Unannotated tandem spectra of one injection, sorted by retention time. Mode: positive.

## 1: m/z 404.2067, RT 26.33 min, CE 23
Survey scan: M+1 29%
88.9783,17.9;
202.0779,100.0;
246.2704,21.0;
262.1185,14.8;
285.1189,18.0;
388.8971,15.0

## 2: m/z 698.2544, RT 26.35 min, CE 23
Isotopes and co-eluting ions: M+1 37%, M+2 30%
102.0005,21.1;
202.0773,100.0;
262.1998,19.7;
295.1019,26.1;
556.4651,27.3;
639.2843,19.1

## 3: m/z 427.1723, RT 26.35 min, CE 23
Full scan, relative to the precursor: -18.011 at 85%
105.0046,9.9;
109.9342,9.1;
202.0779,52.8;
228.9634,10.5;
336.0730,9.0;
394.3536,8.8;
427.1727,100.0

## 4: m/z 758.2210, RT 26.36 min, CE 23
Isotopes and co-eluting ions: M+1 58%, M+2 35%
202.0779,36.4;
221.0850,15.5;
239.0950,13.5;
281.0515,47.6;
299.0617,100.0;
355.0690,41.7;
359.0289,37.5;
415.0370,44.0;
429.0882,65.7;
503.1090,56.7

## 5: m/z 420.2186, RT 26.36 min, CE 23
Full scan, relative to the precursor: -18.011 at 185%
101.8908,13.5;
156.1665,12.8;
180.2216,13.1;
202.0779,100.0;
354.8504,16.4;
369.7961,14.5

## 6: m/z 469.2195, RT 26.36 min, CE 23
63.0832,11.4;
112.1184,10.7;
187.9088,10.9;
201.8067,14.5;
384.7349,14.3;
455.2353,11.7;
469.2203,100.0

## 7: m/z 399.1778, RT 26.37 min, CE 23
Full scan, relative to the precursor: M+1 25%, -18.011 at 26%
120.0789,1.0;
127.1576,1.1;
199.0733,1.0;
228.9677,1.2;
298.1695,1.1;
369.7179,1.1;
386.2988,1.0;
399.1777,100.0

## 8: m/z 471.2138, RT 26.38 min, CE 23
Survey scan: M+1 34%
50.9233,6.0;
191.8452,7.7;
202.0895,12.4;
271.8047,6.0;
471.2139,100.0

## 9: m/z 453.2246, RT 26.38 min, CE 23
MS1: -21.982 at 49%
54.0585,14.6;
79.9789,12.5;
83.9184,16.8;
258.1305,14.3;
453.2255,100.0

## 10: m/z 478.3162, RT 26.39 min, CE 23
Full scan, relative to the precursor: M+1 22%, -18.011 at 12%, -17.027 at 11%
61.9160,46.3;
96.0438,45.0;
100.8975,49.0;
153.9799,49.7;
228.9644,100.0;
254.9129,54.3;
284.8116,51.7;
325.9721,46.7

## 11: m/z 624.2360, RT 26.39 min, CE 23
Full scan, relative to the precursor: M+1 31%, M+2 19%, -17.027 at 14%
106.8441,88.0;
176.2049,95.0;
186.0206,92.3;
188.8431,100.0;
227.7567,85.2;
247.7365,82.2;
260.2680,84.7;
350.6800,82.5

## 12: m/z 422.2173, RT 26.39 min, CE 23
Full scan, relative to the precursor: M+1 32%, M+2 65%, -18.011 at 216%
68.9824,62.0;
94.9838,63.4;
98.9358,54.2;
123.0372,62.8;
211.1805,55.0;
228.9619,100.0;
419.1759,60.8

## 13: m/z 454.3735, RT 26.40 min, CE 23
52.0527,81.9;
191.9355,82.1;
213.0470,82.0;
342.6672,76.0;
367.0377,100.0

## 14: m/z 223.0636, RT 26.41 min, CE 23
134.9424,11.0;
189.0913,12.1;
191.9789,10.0;
207.0327,13.7;
223.0636,100.0

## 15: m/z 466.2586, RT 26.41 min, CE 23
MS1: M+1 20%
61.0822,79.1;
98.9391,96.1;
224.2105,85.2;
295.3549,84.6;
343.9205,100.0;
383.9802,85.5

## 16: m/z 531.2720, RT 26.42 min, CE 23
73.9545,6.4;
78.9792,6.7;
111.8796,7.2;
120.1545,6.8;
446.5259,8.0;
478.5565,6.2;
531.2716,100.0

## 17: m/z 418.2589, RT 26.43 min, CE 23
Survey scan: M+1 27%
71.0543,58.9;
154.9063,40.7;
190.8504,54.9;
202.0896,92.0;
225.1907,46.2;
228.9664,100.0;
388.9208,47.0

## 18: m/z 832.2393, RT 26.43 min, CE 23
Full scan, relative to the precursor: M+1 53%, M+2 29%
221.0845,21.2;
228.9669,14.7;
239.0947,18.0;
281.0519,26.0;
299.0617,27.3;
355.0703,100.0;
359.0288,12.1;
415.0358,15.5;
429.0894,23.1;
503.1064,16.1

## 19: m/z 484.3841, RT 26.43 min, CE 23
71.8829,57.2;
72.8863,57.5;
122.0075,60.9;
167.1618,65.0;
180.9122,62.8;
266.3235,65.9;
329.3831,58.7;
431.3815,65.7;
467.3579,100.0

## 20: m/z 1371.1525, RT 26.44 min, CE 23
164.1590,85.8;
193.9935,100.0;
228.9709,86.1;
669.4419,93.9;
684.7457,87.0;
1004.9609,82.5

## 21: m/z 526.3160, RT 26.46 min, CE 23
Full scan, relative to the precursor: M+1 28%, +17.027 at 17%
131.0697,63.5;
175.7988,62.4;
228.9638,72.9;
229.8043,66.2;
323.0597,73.6;
327.2016,100.0

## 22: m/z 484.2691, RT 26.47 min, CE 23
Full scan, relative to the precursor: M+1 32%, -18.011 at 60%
67.9874,10.8;
69.0825,8.9;
76.9639,8.7;
202.0896,17.3;
228.9703,9.4;
247.8054,8.8;
300.1713,10.6;
315.9914,10.3;
467.3564,11.2;
484.2753,100.0

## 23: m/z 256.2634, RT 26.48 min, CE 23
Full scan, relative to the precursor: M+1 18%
256.2631,100.0

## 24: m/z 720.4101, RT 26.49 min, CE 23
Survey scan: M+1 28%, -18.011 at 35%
217.2548,82.2;
325.2666,84.6;
478.5751,98.2;
634.0674,100.0;
667.9329,89.4

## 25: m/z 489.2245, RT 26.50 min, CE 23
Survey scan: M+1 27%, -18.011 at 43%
51.9933,1.2;
101.9012,1.1;
148.8375,1.4;
183.9282,1.1;
328.8745,1.1;
421.7911,1.2;
489.2249,100.0

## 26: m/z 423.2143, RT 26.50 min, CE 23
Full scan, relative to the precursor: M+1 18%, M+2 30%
125.9501,1.5;
133.0853,1.4;
169.9785,2.1;
223.1449,1.5;
423.2138,100.0

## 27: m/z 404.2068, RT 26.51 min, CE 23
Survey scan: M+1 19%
101.9215,98.0;
102.9540,100.0;
203.1666,95.0;
267.8274,95.6;
308.6729,87.1;
314.9666,89.6;
325.1789,96.8;
397.9812,92.1

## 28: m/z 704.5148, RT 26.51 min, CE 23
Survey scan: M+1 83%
89.0598,72.0;
92.0843,28.2;
133.0863,100.0;
163.0433,34.8;
184.0733,31.6;
185.0772,27.4;
202.0896,47.3;
376.7884,29.5;
685.6348,34.9;
704.5135,54.0

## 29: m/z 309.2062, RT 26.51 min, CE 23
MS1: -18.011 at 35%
90.9765,42.7;
126.0927,43.2;
163.8781,44.0;
309.2058,100.0

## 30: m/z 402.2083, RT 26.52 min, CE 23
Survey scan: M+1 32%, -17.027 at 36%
116.0458,89.1;
168.0079,100.0;
257.1267,94.8;
283.2626,88.1;
285.1301,92.2;
374.9429,85.0

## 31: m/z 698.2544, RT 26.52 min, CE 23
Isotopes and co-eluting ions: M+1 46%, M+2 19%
88.9779,79.6;
202.8042,86.9;
221.0847,92.6;
221.7785,73.3;
239.0965,97.6;
369.1205,100.0

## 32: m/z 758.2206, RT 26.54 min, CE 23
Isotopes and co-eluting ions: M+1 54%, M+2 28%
221.0834,23.8;
239.0948,24.2;
281.0507,44.3;
299.0616,100.0;
341.0185,15.7;
355.0697,37.8;
359.0282,31.8;
415.0364,36.5;
429.0880,60.1;
503.1075,53.1

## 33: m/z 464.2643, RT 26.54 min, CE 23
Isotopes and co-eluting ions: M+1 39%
92.1271,81.7;
103.8715,86.4;
109.8440,91.7;
137.9605,87.7;
156.8845,89.2;
257.0293,88.3;
336.6543,85.5;
425.4458,100.0

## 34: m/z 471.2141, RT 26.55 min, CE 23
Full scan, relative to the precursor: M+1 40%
58.9492,2.9;
161.9247,3.1;
202.0895,4.7;
228.9669,4.0;
385.8757,2.6;
471.2139,100.0

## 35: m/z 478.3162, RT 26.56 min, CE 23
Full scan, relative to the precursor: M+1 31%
77.0668,94.6;
83.9782,100.0;
138.8319,96.6;
246.9709,95.6;
289.7613,95.3;
304.1423,96.5

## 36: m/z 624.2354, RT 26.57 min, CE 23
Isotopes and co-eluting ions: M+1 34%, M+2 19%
206.9518,71.7;
217.0759,77.5;
228.9713,100.0;
317.8011,68.5;
333.0787,68.8;
376.1952,80.0;
439.6587,68.5;
523.2282,68.8

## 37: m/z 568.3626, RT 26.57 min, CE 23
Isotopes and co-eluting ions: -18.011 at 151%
118.1313,81.5;
122.0024,89.6;
162.9229,82.8;
271.8159,78.9;
390.8095,88.4;
438.1661,97.3;
546.9752,100.0

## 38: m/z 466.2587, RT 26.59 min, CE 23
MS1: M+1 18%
77.9176,99.8;
81.9213,98.0;
87.9186,92.6;
188.8090,96.5;
259.0851,87.4;
442.1146,100.0

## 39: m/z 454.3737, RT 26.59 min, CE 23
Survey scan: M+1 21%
271.8539,30.2;
391.8427,27.6;
414.6740,28.5;
416.1552,29.1;
437.3477,100.0

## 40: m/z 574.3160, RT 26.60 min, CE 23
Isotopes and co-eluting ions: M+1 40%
89.0600,20.8;
202.0778,100.0;
228.9642,19.0;
327.9302,13.5

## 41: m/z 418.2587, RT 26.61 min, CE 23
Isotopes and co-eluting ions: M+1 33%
123.1464,14.9;
134.9348,12.6;
197.1852,13.4;
202.0780,100.0;
203.0823,17.0;
228.9709,13.5;
247.2305,13.9;
303.0437,12.7;
304.2342,13.4;
363.1716,20.7

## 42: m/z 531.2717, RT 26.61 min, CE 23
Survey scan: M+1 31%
78.9091,2.6;
149.9334,2.9;
168.9912,2.9;
202.0778,20.2;
213.7888,2.5;
228.9585,3.2;
228.9711,5.7;
352.7911,2.8;
463.2910,2.9;
531.2723,100.0

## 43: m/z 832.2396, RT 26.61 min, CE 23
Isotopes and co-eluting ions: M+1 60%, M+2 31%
88.9783,8.7;
202.0777,34.8;
239.0956,10.7;
281.0513,12.5;
299.0628,22.6;
355.0707,100.0;
355.0971,10.8;
415.0371,13.8;
429.0912,16.0;
710.7106,7.9

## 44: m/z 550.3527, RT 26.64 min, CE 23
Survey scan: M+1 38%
62.0645,75.1;
209.1085,81.2;
237.0644,72.5;
292.9005,80.6;
331.8084,82.3;
380.2225,79.3;
444.0322,100.0

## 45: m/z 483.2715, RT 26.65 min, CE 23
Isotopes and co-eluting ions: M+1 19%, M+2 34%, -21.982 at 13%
89.0599,68.8;
133.0858,90.5;
177.0201,33.3;
177.1123,52.2;
202.8857,33.9;
228.9680,44.9;
229.2159,50.6;
235.2330,38.0;
327.1997,42.0;
467.3573,100.0

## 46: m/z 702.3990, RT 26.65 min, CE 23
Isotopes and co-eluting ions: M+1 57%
89.0598,60.9;
133.0861,100.0;
177.1123,54.7;
374.7035,35.1;
503.3074,87.1;
586.9714,30.9

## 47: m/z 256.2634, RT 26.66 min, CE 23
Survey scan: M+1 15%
256.2631,100.0

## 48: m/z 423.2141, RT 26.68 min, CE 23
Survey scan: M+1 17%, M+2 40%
75.0560,1.4;
89.0597,3.4;
95.9762,1.3;
133.0858,1.5;
133.9840,1.3;
134.0861,1.4;
228.9665,2.0;
308.6820,1.3;
323.8683,1.8;
423.2137,100.0

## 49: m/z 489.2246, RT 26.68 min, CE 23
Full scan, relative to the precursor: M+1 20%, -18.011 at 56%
88.9783,1.8;
104.0452,1.8;
114.9011,2.0;
120.1210,1.7;
123.0818,1.8;
129.0379,1.7;
402.9124,1.8;
420.6544,1.8;
430.4291,1.7;
489.2255,100.0

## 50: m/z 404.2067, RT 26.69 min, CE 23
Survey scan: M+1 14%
56.9865,76.7;
58.9470,87.4;
88.9783,100.0;
102.0508,93.6;
119.9196,76.3;
165.7954,76.4;
181.9905,79.3;
182.8545,83.5

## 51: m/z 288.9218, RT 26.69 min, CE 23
63.9208,29.6;
88.1067,28.7;
90.9769,34.0;
189.0378,25.9;
201.8074,26.9;
220.9356,36.5;
228.9728,34.0;
256.2636,100.0;
257.2660,39.8

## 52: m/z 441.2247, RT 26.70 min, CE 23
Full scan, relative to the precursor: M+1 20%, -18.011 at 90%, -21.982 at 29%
74.9078,1.1;
82.0731,1.0;
102.0367,1.2;
228.9701,1.6;
272.0789,1.2;
441.2246,100.0

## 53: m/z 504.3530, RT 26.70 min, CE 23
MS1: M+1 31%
245.8453,73.0;
295.2922,83.9;
299.0610,100.0;
416.0360,77.6

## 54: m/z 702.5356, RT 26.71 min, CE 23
89.0600,79.8;
133.0861,100.0;
135.0806,48.0;
177.1122,50.0;
228.9670,39.2;
237.9838,29.9;
325.1800,42.6;
377.0782,29.2;
503.3055,80.0;
702.5279,54.4

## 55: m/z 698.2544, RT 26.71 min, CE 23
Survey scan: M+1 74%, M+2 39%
88.9782,73.9;
232.9529,71.2;
239.0949,99.6;
295.1035,100.0;
314.2397,65.7;
325.3395,72.6;
369.1228,88.2;
438.3258,64.1;
684.7486,84.4

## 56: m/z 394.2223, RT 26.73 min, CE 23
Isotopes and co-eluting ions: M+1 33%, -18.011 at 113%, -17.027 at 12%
80.9736,68.2;
88.9785,86.2;
128.1325,66.1;
146.8651,63.9;
228.9689,100.0

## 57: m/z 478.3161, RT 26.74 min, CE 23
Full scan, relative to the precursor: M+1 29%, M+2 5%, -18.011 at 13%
56.1977,89.6;
58.3837,85.3;
58.5688,87.6;
68.4625,88.7;
76.1896,86.4;
88.9782,91.8;
114.6873,100.0;
116.3257,84.3;
163.1777,88.6;
232.9121,84.9

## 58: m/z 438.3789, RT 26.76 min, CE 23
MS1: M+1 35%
54.0353,79.2;
128.0716,75.5;
136.9316,99.6;
146.1251,80.4;
173.2204,83.5;
239.1492,100.0

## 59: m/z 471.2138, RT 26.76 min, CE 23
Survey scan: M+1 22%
202.0896,6.5;
228.9645,6.3;
263.7618,4.0;
471.2138,100.0

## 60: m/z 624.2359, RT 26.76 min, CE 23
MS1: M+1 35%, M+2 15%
213.7645,86.4;
273.8232,89.2;
310.3071,95.4;
558.2818,94.9;
613.7663,100.0

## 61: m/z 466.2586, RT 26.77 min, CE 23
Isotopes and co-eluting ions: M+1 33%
73.8796,99.1;
137.1176,81.3;
179.1634,87.5;
186.9303,70.7;
252.2769,83.3;
357.2221,77.8;
448.7009,74.4;
466.2620,100.0

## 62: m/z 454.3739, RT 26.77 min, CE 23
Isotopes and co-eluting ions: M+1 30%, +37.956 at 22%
61.9955,52.0;
143.8310,50.1;
179.8213,51.4;
187.0735,47.9;
215.8833,47.9;
228.9680,68.3;
283.1750,81.1;
316.8507,51.3;
361.7904,61.8;
437.3480,100.0

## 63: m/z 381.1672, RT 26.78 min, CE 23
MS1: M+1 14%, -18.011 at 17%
232.2742,1.8;
243.2101,1.8;
273.0767,1.6;
356.0257,2.1;
381.1671,100.0

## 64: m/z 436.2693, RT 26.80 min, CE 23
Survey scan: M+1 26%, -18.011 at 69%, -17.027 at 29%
100.0075,64.4;
136.1053,81.9;
193.1572,65.5;
228.9678,100.0

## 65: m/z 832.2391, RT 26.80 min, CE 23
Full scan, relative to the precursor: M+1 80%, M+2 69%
151.9393,7.7;
221.0850,15.3;
244.8246,8.0;
281.0518,17.8;
299.0622,33.7;
355.0701,100.0;
415.0365,15.1;
429.0901,14.0;
503.1133,8.3;
624.0536,9.1

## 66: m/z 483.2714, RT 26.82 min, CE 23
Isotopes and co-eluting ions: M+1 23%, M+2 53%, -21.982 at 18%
76.9006,60.6;
77.0993,51.3;
89.0141,48.6;
94.0485,55.6;
97.8537,51.8;
133.0863,62.7;
173.8933,50.6;
177.1119,49.5;
374.0273,53.0;
467.3575,100.0

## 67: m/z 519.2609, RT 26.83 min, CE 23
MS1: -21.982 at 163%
228.9647,3.3;
261.1557,3.2;
300.0626,3.4;
373.7528,3.5;
519.2601,100.0

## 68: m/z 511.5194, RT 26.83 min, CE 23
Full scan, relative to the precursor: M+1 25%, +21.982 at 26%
89.0598,60.2;
176.8347,53.9;
202.0896,100.0;
228.9664,64.2;
362.1461,44.3;
407.8334,48.3;
483.2485,50.7

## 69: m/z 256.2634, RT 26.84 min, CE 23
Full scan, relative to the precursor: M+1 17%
256.2630,100.0

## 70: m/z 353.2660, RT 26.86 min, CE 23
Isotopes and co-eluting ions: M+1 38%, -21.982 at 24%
54.2373,2.5;
56.0670,2.2;
60.1175,2.5;
69.1522,2.2;
95.8747,2.3;
97.3326,2.2;
115.7574,2.2;
307.5273,2.6;
353.2662,100.0

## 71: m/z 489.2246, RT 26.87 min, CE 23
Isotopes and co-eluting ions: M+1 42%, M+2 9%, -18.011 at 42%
96.0597,1.5;
115.0795,1.4;
148.1079,1.3;
152.0074,1.4;
197.1966,1.4;
418.9964,1.8;
470.0322,1.6;
477.3340,1.5;
489.2256,100.0

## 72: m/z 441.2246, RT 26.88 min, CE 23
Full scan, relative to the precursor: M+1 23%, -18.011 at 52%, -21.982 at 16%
53.0107,1.0;
137.8282,0.9;
206.1876,1.0;
208.8286,1.1;
228.9663,1.3;
272.7581,1.1;
441.2246,100.0

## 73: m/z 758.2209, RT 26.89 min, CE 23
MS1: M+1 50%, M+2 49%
184.0735,25.6;
221.0842,22.7;
239.0956,14.8;
281.0510,30.7;
299.0615,100.0;
355.0689,42.1;
359.0286,37.3;
415.0366,36.2;
429.0886,64.6;
503.1069,59.1

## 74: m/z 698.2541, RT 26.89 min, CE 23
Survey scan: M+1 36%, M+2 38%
88.9782,93.8;
144.0450,86.6;
181.7933,100.0;
224.0507,72.1;
239.0930,93.3;
295.1039,86.7;
377.9853,82.4;
391.4276,77.7;
624.0561,98.0

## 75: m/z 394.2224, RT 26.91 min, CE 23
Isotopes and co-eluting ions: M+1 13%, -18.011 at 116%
51.9363,97.6;
60.0583,70.3;
65.0618,75.3;
108.9196,100.0;
122.9593,92.9;
228.9639,88.9;
337.7735,82.7

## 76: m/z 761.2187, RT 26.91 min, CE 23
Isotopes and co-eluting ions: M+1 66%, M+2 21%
88.9783,10.5;
184.0735,100.0;
185.0768,13.2;
202.0895,14.6;
299.0620,11.5;
300.0636,10.0;
361.0311,8.2;
432.0897,8.9;
504.1088,10.7;
506.1054,10.1

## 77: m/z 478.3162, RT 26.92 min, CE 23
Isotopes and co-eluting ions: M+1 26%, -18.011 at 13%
57.3250,68.0;
57.8377,59.9;
58.1972,61.2;
69.5787,57.9;
70.9380,59.1;
88.4186,54.0;
99.5680,55.4;
134.1758,60.3;
228.9680,100.0;
393.5885,65.3

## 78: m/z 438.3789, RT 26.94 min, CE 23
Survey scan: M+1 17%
168.1290,73.8;
228.9704,100.0;
303.7763,69.8;
308.8392,78.0;
381.7136,72.1;
408.3767,75.2

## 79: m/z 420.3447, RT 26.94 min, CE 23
60.0611,2.5;
64.9860,2.4;
68.9425,2.7;
115.9649,2.5;
420.3447,100.0

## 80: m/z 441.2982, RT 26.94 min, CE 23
64.0193,6.3;
147.0305,6.8;
149.1669,7.9;
152.8446,6.5;
157.0605,6.6;
177.2151,6.5;
202.0896,14.8;
411.2509,7.6;
441.2961,100.0

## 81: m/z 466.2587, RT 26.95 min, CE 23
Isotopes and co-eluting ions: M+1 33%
53.9279,83.9;
81.1168,73.1;
145.9748,88.6;
207.8272,83.7;
228.9686,100.0;
245.2788,77.7;
249.7954,95.3;
280.7782,77.2;
380.0665,80.8;
408.1581,83.3

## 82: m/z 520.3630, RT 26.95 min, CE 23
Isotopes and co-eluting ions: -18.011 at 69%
101.0647,92.5;
209.8467,93.1;
385.3482,100.0;
468.1094,85.3

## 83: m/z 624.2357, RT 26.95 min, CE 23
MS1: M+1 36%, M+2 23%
146.9998,81.4;
207.9416,77.8;
337.8069,86.1;
406.3101,100.0;
432.2645,97.5;
490.1500,90.9;
581.9052,90.1

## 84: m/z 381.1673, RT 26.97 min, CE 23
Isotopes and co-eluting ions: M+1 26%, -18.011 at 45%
108.9197,1.3;
111.0814,1.7;
115.1081,1.3;
189.9123,1.7;
228.9675,1.6;
301.9190,1.4;
373.7362,1.9;
381.1667,100.0

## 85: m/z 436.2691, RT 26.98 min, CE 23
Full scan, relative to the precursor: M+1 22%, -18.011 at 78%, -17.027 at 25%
53.9877,81.5;
79.0669,96.2;
98.9231,100.0;
129.8680,83.3;
134.0200,82.7;
136.1436,91.1;
195.1544,86.8;
358.9602,82.4;
367.1758,90.9;
407.2724,85.4

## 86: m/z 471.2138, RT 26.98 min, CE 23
54.9526,4.3;
58.9647,3.9;
129.0577,4.6;
139.0265,3.6;
287.1204,3.5;
307.3571,4.3;
337.0036,3.5;
356.9041,3.8;
465.7462,4.7;
471.2140,100.0

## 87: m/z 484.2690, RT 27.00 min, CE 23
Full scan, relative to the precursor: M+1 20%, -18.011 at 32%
65.9477,6.9;
80.0456,7.4;
123.1048,6.8;
406.7464,6.6;
407.9797,8.3;
454.1794,7.7;
467.3569,17.8;
484.2749,100.0

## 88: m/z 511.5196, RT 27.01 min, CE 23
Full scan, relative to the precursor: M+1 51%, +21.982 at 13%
64.0086,100.0;
80.0147,76.6;
133.0860,88.4;
177.9819,81.7;
493.6959,77.7

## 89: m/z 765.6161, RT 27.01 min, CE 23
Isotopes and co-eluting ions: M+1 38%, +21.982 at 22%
80.9480,6.5;
184.0732,100.0;
194.7715,5.7;
198.9227,5.7;
202.0895,8.4;
228.9670,10.9;
259.2732,5.6;
302.0839,5.9;
657.0156,5.6;
765.6172,20.9

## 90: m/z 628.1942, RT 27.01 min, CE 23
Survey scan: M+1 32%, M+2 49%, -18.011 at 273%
76.9054,82.9;
78.9174,82.9;
79.0194,89.0;
91.9879,97.6;
166.9274,94.5;
195.1208,98.4;
352.1502,89.8;
375.9240,100.0;
447.4237,90.0;
502.6740,97.8

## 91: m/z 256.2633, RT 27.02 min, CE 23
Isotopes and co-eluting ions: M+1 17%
256.2632,100.0

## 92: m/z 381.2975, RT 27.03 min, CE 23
123.8997,4.4;
151.0468,4.8;
202.0895,7.7;
250.1755,4.3;
381.2981,100.0

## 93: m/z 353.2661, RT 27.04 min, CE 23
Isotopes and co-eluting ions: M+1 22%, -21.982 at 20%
60.0125,1.1;
96.0939,1.2;
121.9217,1.3;
228.9666,1.7;
316.1342,1.2;
353.2661,100.0

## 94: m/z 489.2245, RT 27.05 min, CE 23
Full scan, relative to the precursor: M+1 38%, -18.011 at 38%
88.9781,1.7;
127.8545,1.5;
171.0498,1.3;
256.2249,1.5;
257.7829,1.7;
462.0824,1.6;
489.2253,100.0

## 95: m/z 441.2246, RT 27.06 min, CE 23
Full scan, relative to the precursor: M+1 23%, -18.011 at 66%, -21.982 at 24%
228.9681,1.1;
234.0350,1.2;
364.9085,0.9;
410.8040,1.0;
441.2244,100.0

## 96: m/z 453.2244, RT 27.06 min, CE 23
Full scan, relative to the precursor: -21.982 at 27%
62.9294,5.4;
79.0696,5.5;
90.0659,6.5;
150.9412,6.8;
202.0896,12.3;
228.9600,6.5;
392.7992,6.3;
453.2240,100.0

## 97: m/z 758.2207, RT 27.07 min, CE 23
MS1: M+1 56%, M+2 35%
184.0733,24.4;
221.0847,17.2;
239.0958,16.7;
281.0512,38.5;
299.0614,100.0;
355.0694,41.5;
359.0278,28.0;
415.0372,35.4;
429.0880,58.2;
503.1069,56.6

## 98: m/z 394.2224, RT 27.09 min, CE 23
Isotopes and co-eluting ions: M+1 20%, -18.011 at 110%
50.0480,75.1;
132.8736,86.0;
181.9223,81.1;
228.9668,96.4;
284.1544,100.0

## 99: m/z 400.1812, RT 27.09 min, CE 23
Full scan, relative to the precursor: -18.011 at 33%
116.1069,6.9;
134.1178,8.8;
162.8576,2.4;
170.1206,2.4;
191.2279,2.6;
208.8820,2.7;
302.3136,2.4;
381.3562,6.8;
382.3613,5.9;
400.1810,100.0

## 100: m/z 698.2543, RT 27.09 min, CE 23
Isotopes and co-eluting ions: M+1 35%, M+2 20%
77.0549,55.1;
91.9374,56.0;
143.1226,54.1;
221.0841,69.9;
239.0957,63.5;
295.1035,100.0;
559.5591,66.7

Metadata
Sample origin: Homo sapiens
Acquired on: Thermo Orbitrap Exploris 240
Sample: material: cultured fibroblast cells; treatment: HCMV infection (TB40/E-GFP); time: 72 hours post infection; strain: HFF-hTERT fibroblasts; chromatography: Reversed phase; Phenomenex Kinetex C18 (100 x 2.1mm,2.6um)
Dataset: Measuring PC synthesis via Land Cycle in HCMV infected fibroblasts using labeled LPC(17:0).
